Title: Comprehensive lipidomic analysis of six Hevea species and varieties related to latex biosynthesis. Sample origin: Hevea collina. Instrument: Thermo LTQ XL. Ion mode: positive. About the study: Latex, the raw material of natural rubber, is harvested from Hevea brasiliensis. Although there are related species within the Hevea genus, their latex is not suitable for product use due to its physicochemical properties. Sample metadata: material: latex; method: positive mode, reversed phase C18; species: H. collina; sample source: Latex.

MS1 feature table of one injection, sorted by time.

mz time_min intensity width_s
1007.9 29.18 3.6e4 32
1520.4 29.18 3.3e4 16
1060.9 29.18 3.2e4 16
1482.9 29.18 2.1e4 16
1519.9 29.18 2.0e4 20
1583.0 29.18 1.9e4 12
936.9 29.18 1.7e4 28
371.1 29.18 1.7e4 145
1421.4 29.18 1.7e4 16
1421.9 29.18 1.5e4 16
927.2 29.18 1.5e4 205
355.1 29.18 1.3e4 153
1482.4 29.18 1.3e4 16
223.1 29.18 9.6e3 133
429.1 29.18 8.5e3 212
1457.9 29.25 2.1e4 12
1557.9 29.25 2.1e4 12
1458.4 29.25 1.8e4 20
950.9 29.25 8.9e3 32
445.1 29.25 8.4e3 213
1359.4 29.25 8.3e3 36
1594.5 29.31 2.8e4 12
1557.4 29.31 2.6e4 16
1595.0 29.31 2.0e4 12
1495.4 29.31 2.0e4 12
1556.5 29.31 1.4e4 28
1431.3 29.38 2.3e4 20
1010.5 29.38 2.0e4 275
1570.4 29.38 1.9e4 16
1533.4 29.38 1.9e4 16
1532.9 29.38 1.8e4 20
1531.4 29.38 1.5e4 20
1593.5 29.38 1.1e4 20
503.1 29.38 9.1e3 68
663.5 29.45 2.9e4 52
468.8 29.45 2.5e4 20
964.9 29.45 9.6e3 32
573.9 29.45 9.4e3 36
1461.3 29.45 7.6e3 24
1034.9 29.51 4.2e4 20
1169.1 29.51 1.5e4 20
1507.4 29.51 1.3e4 36
349.2 29.51 8.1e3 237
883.3 29.58 3.2e4 197
497.2 29.58 1.5e4 138
1537.4 29.58 1.1e4 16
1581.5 29.58 1.0e4 32
1581.0 29.58 8.2e3 20
1499.3 29.71 1.8e4 20
1011.5 29.71 1.3e4 257
792.2 29.78 2.4e4 254
1079.3 29.78 1.6e4 73
1080.3 29.98 1.2e4 209
1249.2 29.98 1.0e4 24
1568.4 30.05 1.4e4 16
698.2 30.05 8.8e3 250
928.2 30.11 1.1e4 193
1003.3 30.18 3.0e4 41
341.1 30.18 8.9e3 241
683.6 30.25 6.3e4 33
1005.3 30.25 1.1e4 197
762.3 30.25 1.0e4 84
1258.6 30.59 1.3e4 79
927.2 30.65 9.4e3 22
513.8 30.79 1.1e4 23
468.8 31.04 3.8e4 26
408.8 31.04 1.5e4 21
513.8 31.04 1.1e4 11
573.9 31.04 8.5e3 18
363.8 31.04 8.0e3 18
1129.9 31.07 1.8e4 8
597.3 31.07 8.1e3 13
330.8 31.07 7.9e3 23
519.2 31.21 9.9e3 28
227.0 31.21 8.1e3 14
468.8 31.30 2.3e4 4
408.8 31.30 8.4e3 4
468.8 31.43 1.6e5 8
408.8 31.43 7.1e4 8
513.8 31.43 6.8e4 8
404.8 31.43 4.3e4 8
481.9 31.43 3.7e4 9
573.9 31.43 3.5e4 8
449.8 31.43 2.2e4 9
330.8 31.43 1.1e4 8
468.8 31.56 4.4e4 5
513.8 31.64 1.5e4 6
481.9 31.69 8.7e3 8
466.8 31.69 7.7e3 8
355.1 32.08 7.6e3 40
355.1 32.94 7.6e3 20
355.1 33.77 8.4e3 30
